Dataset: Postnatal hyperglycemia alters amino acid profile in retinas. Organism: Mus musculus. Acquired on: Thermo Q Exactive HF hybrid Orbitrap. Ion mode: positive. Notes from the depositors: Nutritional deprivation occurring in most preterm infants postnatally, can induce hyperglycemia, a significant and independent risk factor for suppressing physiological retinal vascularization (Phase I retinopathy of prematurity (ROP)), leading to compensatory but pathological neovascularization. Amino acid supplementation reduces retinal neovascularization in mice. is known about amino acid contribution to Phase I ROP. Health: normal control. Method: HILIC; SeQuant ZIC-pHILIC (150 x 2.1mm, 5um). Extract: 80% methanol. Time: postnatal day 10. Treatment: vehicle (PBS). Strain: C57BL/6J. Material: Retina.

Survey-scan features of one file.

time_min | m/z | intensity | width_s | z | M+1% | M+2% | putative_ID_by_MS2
3.43 | 195.1225 | 8.9e5 | 19 | - | - | - |
3.46 | 114.0916 | 1.3e6 | 17 | 1 | 4 | - |
3.48 | 143.1178 | 4.4e6 | 16 | 1 | 7 | - |
3.48 | 145.0970 | 1.4e6 | 17 | 1 | 5 | - |
3.61 | 181.0258 | 9.3e5 | 14 | 1 | 3 | - |
3.61 | 198.0524 | 8.0e5 | 14 | 1 | 4 | - |
3.63 | 162.0581 | 6.7e6 | 39 | 1 | 6 | 4 | C6H12NO2S+
3.70 | 167.9935 | 4.4e5 | 12 | 1 | 5 | 6 |
3.81 | 221.1104 | 3.2e6 | 29 | 1 | 12 | 3 | Xylazine, C12H16N2S [M+H]+
3.92 | 151.0964 | 5.0e5 | 25 | 1 | 5 | - |
4.09 | 146.9802 | 1.5e6 | 64 | 1 | 3 | - |
4.09 | 192.0686 | 6.1e5 | 31 | - | - | - |
4.11 | 98.0718 | 5.1e5 | 5 | - | - | - |
4.13 | 298.0964 | 6.5e6 | 29 | 1 | 11 | 4 |
4.15 | 144.9820 | 3.5e6 | 207 | 1 | 3 | - |
4.20 | 88.0763 | 1.4e6 | 18 | 1 | 3 | - |
4.20 | 123.0798 | 1.2e6 | 5 | - | - | - |
4.22 | 131.0815 | 6.5e6 | 17 | 1 | 4 | - |
4.22 | 159.1126 | 1.2e6 | 23 | - | - | - |
4.24 | 89.0715 | 2.6e6 | 17 | - | - | - |
4.24 | 123.0810 | 7.0e5 | 7 | - | - | - |
4.31 | 124.0524 | 2.1e6 | 7 | - | - | - |
4.36 | 123.0304 | 4.3e6 | 12 | - | - | - |
4.36 | 123.0806 | 3.2e6 | 14 | 1 | 9 | - |
4.36 | 122.9806 | 6.0e5 | 13 | - | - | - |
4.40 | 79.0218 | 8.6e5 | 17 | - | - | - |
4.42 | 123.0552 | 3.9e8 | 21 | 1 | 7 | - |
4.44 | 124.0525 | 2.7e6 | 14 | 1 | 7 | - |
4.44 | 164.0816 | 1.9e6 | 21 | 1 | 8 | - | C8H10N3O+
4.44 | 119.0607 | 1.1e6 | 19 | 1 | 9 | - |
4.44 | 80.0501 | 6.5e5 | 16 | 1 | 7 | - |
4.47 | 123.0796 | 4.4e6 | 11 | 1 | 7 | 2 |
4.49 | 175.0475 | 4.2e5 | 17 | - | - | - |
4.51 | 123.0303 | 3.7e6 | 12 | 1 | 8 | - |
4.55 | 123.0806 | 2.2e6 | 9 | 1 | 7 | - |
4.59 | 123.0317 | 6.0e5 | 6 | 1 | 6 | - |
4.64 | 130.0863 | 6.9e5 | 23 | - | - | - |
4.68 | 153.0657 | 6.6e6 | 25 | 1 | 6 | - |
4.79 | 148.0425 | 1.4e7 | 26 | 1 | 5 | 5 |
4.79 | 250.0931 | 2.5e6 | 21 | 1 | 8 | - | C10H12N5O3+
4.79 | 205.0639 | 4.8e5 | 27 | 1 | 10 | - |
4.81 | 152.0497 | 9.6e5 | 22 | - | - | - |
4.90 | 246.1697 | 7.8e6 | 37 | 1 | 12 | - |
4.90 | 176.0374 | 6.0e5 | 24 | - | - | - |
4.95 | 202.1799 | 3.8e6 | 28 | 1 | 10 | - | 4-Hydroxy-1-(2-hydroxyethyl)-2,2,6,6-tetramethylpiperidine, C11H23NO2 [M+H]+
4.97 | 98.0718 | 4.4e5 | 5 | - | - | - |
5.15 | 226.0530 | 1.3e6 | 25 | 1 | 8 | 4 | C10H12NO3S+
5.17 | 146.0269 | 9.6e5 | 25 | 1 | 4 | 3 |
5.51 | 223.9495 | 4.3e5 | 153 | - | - | - |
5.53 | 234.0768 | 1.8e6 | 56 | 1 | 6 | - |
5.57 | 233.1574 | 2.1e6 | 24 | - | - | - |
5.57 | 113.0349 | 5.3e5 | 22 | 1 | 3 | - |
5.64 | 232.1541 | 1.7e7 | 25 | - | - | - |
5.75 | 178.0531 | 4.2e5 | 24 | - | - | - |
5.77 | 268.1819 | 1.0e6 | 24 | 1 | 12 | - |
5.81 | 136.0616 | 9.3e6 | 41 | 1 | 5 | - |
5.81 | 92.0375 | 4.4e5 | 537 | - | - | - |
5.84 | 268.1034 | 1.5e8 | 22 | 1 | 11 | 1 |
5.84 | 269.1016 | 1.8e6 | 22 | 1 | 8 | 5 |
5.84 | 276.1800 | 1.2e6 | 25 | - | - | - | CAR 6:0;O, C13H25NO5 [M+H]+
5.84 | 479.1916 | 7.5e5 | 24 | 1 | 22 | 3 |
5.84 | 171.1126 | 6.8e5 | 7 | - | - | - |
5.84 | 372.0773 | 5.4e5 | 25 | - | - | - |
5.90 | 191.0482 | 1.0e6 | 22 | 1 | 5 | 4 | C6H11N2O3S+
5.90 | 268.0234 | 1.0e6 | 20 | 1 | 10 | - |
5.92 | 134.0270 | 3.9e7 | 21 | 1 | 4 | 5 |
5.92 | 171.1490 | 8.2e5 | 50 | - | - | - |
5.95 | 88.0221 | 7.1e6 | 21 | - | - | - |
5.97 | 138.0340 | 2.2e6 | 20 | - | - | - |
5.99 | 175.0534 | 1.1e6 | 18 | 1 | 5 | - | C6H11N2O2S+
6.03 | 150.1124 | 7.3e5 | 13 | 1 | 5 | - |
6.03 | 268.0254 | 4.5e5 | 6 | - | - | - |
6.10 | 220.1176 | 3.0e7 | 22 | 1 | 10 | 1 |
6.10 | 202.1071 | 4.8e5 | 22 | 1 | 11 | - |
6.12 | 139.0501 | 1.3e6 | 17 | - | - | - | C6H7N2O2+
6.21 | 242.0996 | 4.6e6 | 20 | 1 | 7 | - |
6.23 | 128.9536 | 5.8e5 | 16 | - | - | - |
6.34 | 276.1260 | 4.3e5 | 25 | 1 | 11 | 4 |
6.36 | 146.0811 | 6.4e5 | 19 | 1 | 5 | - |
6.39 | 132.0656 | 1.2e6 | 35 | 1 | 4 | - |
6.41 | 166.0722 | 3.6e6 | 17 | 1 | 5 | - | 7-MeG, C6H7N5O [M+H]+
6.43 | 176.0916 | 4.6e5 | 14 | 1 | 6 | - |
6.48 | 114.0664 | 3.2e7 | 18 | 1 | 4 | - |
6.53 | 218.1384 | 1.4e7 | 22 | 1 | 11 | - |
6.53 | 104.0710 | 1.8e6 | 44 | 1 | 3 | - |
6.53 | 171.1126 | 1.2e6 | 52 | 1 | 7 | - | C8H15N2O2+
6.55 | 234.0767 | 3.6e6 | 18 | 1 | 6 | 3 |
6.60 | 213.0981 | 8.6e5 | 23 | 1 | 8 | 4 |
6.60 | 267.0583 | 8.3e5 | 16 | 1 | 9 | - |
6.65 | 113.0349 | 4.5e6 | 17 | 1 | 3 | 1 |
6.65 | 245.0765 | 2.6e6 | 17 | 1 | 9 | - |
6.65 | 141.0657 | 2.0e6 | 16 | 1 | 5 | - |
6.68 | 212.0948 | 1.2e7 | 27 | - | - | - | C7H18NO4S+
6.68 | 241.1543 | 5.2e6 | 21 | 1 | 13 | 1 |
6.68 | 115.0868 | 1.2e6 | 11 | 1 | 4 | - |
6.71 | 166.1243 | 7.0e5 | 14 | - | - | - |
6.71 | 114.0554 | 5.5e5 | 18 | - | - | - |
6.73 | 137.0740 | 1.1e6 | 9 | - | - | - |
6.73 | 166.0469 | 6.8e5 | 9 | 1 | 9 | - |
6.76 | 229.1544 | 2.2e6 | 19 | 1 | 10 | - | C11H21N2O3+
